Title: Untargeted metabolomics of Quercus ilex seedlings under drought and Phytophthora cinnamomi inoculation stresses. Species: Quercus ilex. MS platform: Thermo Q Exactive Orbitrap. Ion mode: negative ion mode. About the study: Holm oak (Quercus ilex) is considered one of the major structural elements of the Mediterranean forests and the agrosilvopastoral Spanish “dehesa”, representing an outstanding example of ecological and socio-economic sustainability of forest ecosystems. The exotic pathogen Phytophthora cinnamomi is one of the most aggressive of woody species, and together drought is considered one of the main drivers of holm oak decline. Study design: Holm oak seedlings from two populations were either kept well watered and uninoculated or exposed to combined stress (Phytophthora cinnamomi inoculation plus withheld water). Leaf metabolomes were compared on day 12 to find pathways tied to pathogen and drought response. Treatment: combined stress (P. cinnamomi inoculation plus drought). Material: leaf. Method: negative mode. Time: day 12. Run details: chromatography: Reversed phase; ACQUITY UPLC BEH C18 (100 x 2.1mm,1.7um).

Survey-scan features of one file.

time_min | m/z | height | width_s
3.89 | 400.0356 | 7.9e5 | 4
3.90 | 309.1189 | 1.3e6 | 3
3.90 | 389.0877 | 1.3e6 | 4
3.90 | 481.1370 | 8.5e5 | 5
3.90 | 707.1611 | 7.5e5 | 4
3.90 | 611.0680 | 7.3e5 | 4
3.90 | 890.1253 | 7.2e5 | 8
3.90 | 355.1508 | 4.7e5 | 3
3.90 | 359.0770 | 4.7e5 | 3
3.92 | 393.0495 | 3.9e6 | 4
3.92 | 613.0533 | 3.4e6 | 5
3.92 | 591.1142 | 3.4e6 | 4
3.92 | 723.1563 | 2.6e6 | 4
3.92 | 241.0716 | 2.1e6 | 3
3.92 | 601.0548 | 2.0e6 | 4
3.92 | 867.2049 | 1.7e6 | 4
3.92 | 222.0770 | 8.3e5 | 3
3.92 | 662.0413 | 5.9e5 | 5
3.92 | 1035.1638 | 4.8e5 | 3
3.92 | 652.0233 | 4.5e5 | 3
3.92 | 189.0767 | 4.5e5 | 4
3.92 | 659.0587 | 4.4e5 | 3
3.92 | 680.0653 | 4.4e5 | 5
3.93 | 210.0407 | 1.4e6 | 3
3.93 | 361.1139 | 9.1e5 | 4
3.93 | 399.1506 | 8.2e5 | 3
3.93 | 305.0666 | 7.0e5 | 10
3.95 | 419.0981 | 3.0e6 | 5
3.95 | 395.1920 | 2.9e6 | 4
3.95 | 508.1006 | 1.8e6 | 3
3.95 | 584.6262 | 1.1e6 | 10
3.95 | 407.0977 | 9.8e5 | 8
3.95 | 403.1242 | 9.1e5 | 3
3.95 | 1017.2092 | 8.5e5 | 3
3.95 | 625.1156 | 8.4e5 | 3
3.95 | 577.6317 | 7.3e5 | 3
3.95 | 407.0650 | 7.1e5 | 3
3.95 | 686.0642 | 6.9e5 | 5
3.95 | 393.1765 | 6.3e5 | 3
3.95 | 329.0876 | 5.6e5 | 3
3.95 | 199.0610 | 5.1e5 | 3
3.95 | 974.6290 | 4.5e5 | 4
3.96 | 78.9590 | 2.0e6 | 17
3.96 | 110.9757 | 1.3e6 | 25
3.96 | 689.0693 | 1.3e6 | 4
3.96 | 346.1140 | 1.2e6 | 3
3.96 | 830.0969 | 1.1e6 | 6
3.96 | 411.1295 | 7.8e5 | 3
3.96 | 609.0521 | 6.1e5 | 4
3.96 | 672.1034 | 5.9e5 | 4
3.96 | 671.0966 | 5.5e5 | 3
3.96 | 612.0755 | 5.4e5 | 3
3.96 | 255.0870 | 4.5e5 | 3
3.97 | 407.1556 | 1.4e6 | 3
3.97 | 295.0456 | 7.9e5 | 6
3.99 | 689.1501 | 1.4e6 | 4
3.99 | 633.0718 | 1.3e6 | 4
3.99 | 144.9233 | 1.2e6 | 6
3.99 | 481.1345 | 1.1e6 | 4
3.99 | 91.4604 | 1.0e6 | 3
3.99 | 421.0231 | 9.3e5 | 5
3.99 | 647.1379 | 9.2e5 | 6
3.99 | 265.0746 | 8.5e5 | 3
3.99 | 114.9339 | 8.5e5 | 5
3.99 | 341.0873 | 7.8e5 | 4
3.99 | 361.0957 | 6.1e5 | 6
3.99 | 393.1187 | 4.5e5 | 5
3.99 | 371.0982 | 4.5e5 | 2
4.00 | 72.2693 | 4.0e6 | 5
4.00 | 407.0072 | 3.8e6 | 5
4.00 | 109.0291 | 3.5e6 | 3
4.00 | 125.0241 | 3.1e6 | 7
4.00 | 291.4102 | 2.8e6 | 3
4.00 | 286.7611 | 2.7e6 | 3
4.00 | 123.0447 | 1.9e6 | 5
4.00 | 165.0190 | 1.6e6 | 5
4.00 | 167.0348 | 1.5e6 | 5
4.00 | 677.1266 | 1.5e6 | 4
4.00 | 133.0141 | 1.4e6 | 6
4.00 | 115.9206 | 1.4e6 | 6
4.00 | 203.0712 | 1.3e6 | 3
4.00 | 132.9233 | 1.2e6 | 6
4.00 | 144.7899 | 1.2e6 | 3
4.00 | 727.1938 | 1.2e6 | 3
4.00 | 149.0241 | 1.1e6 | 8
4.00 | 205.0502 | 1.1e6 | 3
4.00 | 121.0292 | 1.0e6 | 5
4.00 | 221.0816 | 9.9e5 | 3
4.00 | 179.0348 | 9.8e5 | 5
4.00 | 615.1284 | 8.9e5 | 4
4.00 | 164.0113 | 8.4e5 | 3
4.00 | 101.9335 | 7.5e5 | 5
4.00 | 159.0448 | 6.4e5 | 3
4.00 | 83.0136 | 6.0e5 | 4
4.00 | 96.9672 | 6.0e5 | 5
4.00 | 72.5202 | 5.8e5 | 4
4.00 | 118.9267 | 5.4e5 | 5
4.00 | 150.0319 | 5.2e5 | 4
4.00 | 291.4708 | 5.2e5 | 3
4.00 | 99.2667 | 4.7e5 | 3
4.00 | 201.0554 | 4.7e5 | 4
4.00 | 99.9256 | 4.4e5 | 6
4.01 | 110.9756 | 3.4e6 | 5
4.01 | 891.1332 | 3.3e6 | 4
4.01 | 385.0327 | 3.2e6 | 4
4.01 | 465.1040 | 3.0e6 | 3
4.01 | 323.0326 | 2.6e6 | 4
4.01 | 286.7547 | 2.0e6 | 5
4.01 | 291.4168 | 1.8e6 | 5
4.01 | 401.0544 | 1.7e6 | 5
4.01 | 117.9286 | 1.6e6 | 4
4.01 | 130.9440 | 1.4e6 | 5
4.01 | 301.1036 | 1.2e6 | 3
4.01 | 587.1369 | 9.7e5 | 3
4.01 | 96.9676 | 9.5e5 | 6
4.01 | 197.0454 | 7.6e5 | 5
4.01 | 645.1249 | 6.5e5 | 4
4.01 | 753.1672 | 6.4e5 | 2
4.01 | 632.0623 | 6.0e5 | 5
4.01 | 187.0398 | 5.9e5 | 3
4.01 | 783.0689 | 5.5e5 | 5
4.01 | 507.0075 | 5.3e5 | 6
4.01 | 173.0817 | 4.4e5 | 6
4.03 | 463.0880 | 3.9e6 | 4
4.03 | 109.0293 | 2.5e6 | 5
4.03 | 191.0196 | 2.4e6 | 6
4.03 | 451.1241 | 1.6e6 | 4
4.03 | 409.0301 | 1.5e6 | 6
4.03 | 455.0360 | 1.2e6 | 6
4.03 | 625.1559 | 1.0e6 | 3
4.03 | 388.9965 | 9.0e5 | 6
4.03 | 203.0561 | 8.7e5 | 5
4.03 | 546.1620 | 8.1e5 | 3
4.03 | 435.0931 | 7.9e5 | 5
4.03 | 677.1520 | 6.8e5 | 6
4.03 | 419.0296 | 6.8e5 | 6
4.03 | 693.1443 | 6.5e5 | 5
4.03 | 311.0529 | 6.4e5 | 5
4.03 | 849.2030 | 5.1e5 | 5
4.04 | 405.0802 | 3.5e6 | 4
4.04 | 119.0500 | 1.8e6 | 3
4.04 | 675.1924 | 1.3e6 | 3
4.04 | 333.0613 | 1.2e6 | 6
4.04 | 451.1605 | 9.5e5 | 4
4.04 | 437.0180 | 8.2e5 | 3
4.04 | 204.0300 | 7.4e5 | 7
4.04 | 385.1138 | 4.9e5 | 3
4.04 | 755.1000 | 4.7e5 | 3
4.05 | 487.1667 | 1.9e6 | 3
4.05 | 345.1188 | 1.7e6 | 3
4.05 | 457.0518 | 9.1e5 | 3
4.05 | 451.0860 | 7.4e5 | 6
4.05 | 433.1351 | 5.9e5 | 3
4.05 | 359.0746 | 5.8e5 | 3
4.05 | 497.1668 | 5.2e5 | 3
4.05 | 535.0620 | 4.6e5 | 3
4.07 | 748.1086 | 1.6e6 | 4
4.07 | 112.9814 | 1.5e6 | 7
4.07 | 219.1236 | 1.2e6 | 4
4.07 | 495.0781 | 1.1e6 | 3
4.07 | 183.0297 | 6.6e5 | 5
4.07 | 728.1567 | 6.0e5 | 9
4.07 | 209.0454 | 5.3e5 | 4
4.07 | 111.0088 | 5.1e5 | 6
4.08 | 612.0754 | 1.8e6 | 3
4.08 | 407.1919 | 7.7e5 | 3
4.08 | 529.1771 | 7.5e5 | 4
4.08 | 661.1562 | 4.5e5 | 3
4.10 | 633.0731 | 3.5e6 | 4
4.10 | 584.1245 | 1.4e6 | 12
4.10 | 455.1559 | 1.3e6 | 3
4.10 | 659.1173 | 7.3e5 | 4
4.10 | 583.1178 | 4.4e5 | 6
4.11 | 423.0932 | 3.5e6 | 4
4.11 | 830.0971 | 2.5e6 | 4
4.11 | 483.0780 | 1.7e6 | 6
4.11 | 211.0611 | 1.3e6 | 4
4.11 | 686.0651 | 8.9e5 | 3
4.11 | 383.1193 | 7.9e5 | 3
4.11 | 521.0700 | 4.9e5 | 3
4.12 | 508.1008 | 1.0e6 | 4
4.12 | 553.2138 | 8.0e5 | 4
4.12 | 300.1086 | 7.5e5 | 3
4.12 | 1017.2101 | 5.9e5 | 4
4.12 | 427.0315 | 4.7e5 | 3
4.14 | 481.0988 | 3.1e6 | 4
4.14 | 78.9590 | 2.5e6 | 62
4.14 | 112.9815 | 2.0e6 | 16
4.14 | 652.1328 | 1.5e6 | 4
4.14 | 194.9464 | 1.4e6 | 19
4.14 | 691.1067 | 8.9e5 | 3
4.14 | 602.0626 | 7.3e5 | 8
4.14 | 176.9358 | 7.1e5 | 71
4.14 | 808.1028 | 6.2e5 | 4
4.14 | 241.8920 | 5.5e5 | 30
4.15 | 607.1457 | 1.6e6 | 3
4.15 | 257.1030 | 1.2e6 | 4
4.15 | 785.0844 | 1.2e6 | 4
4.15 | 198.9363 | 1.1e6 | 83
4.15 | 392.0385 | 7.7e5 | 4
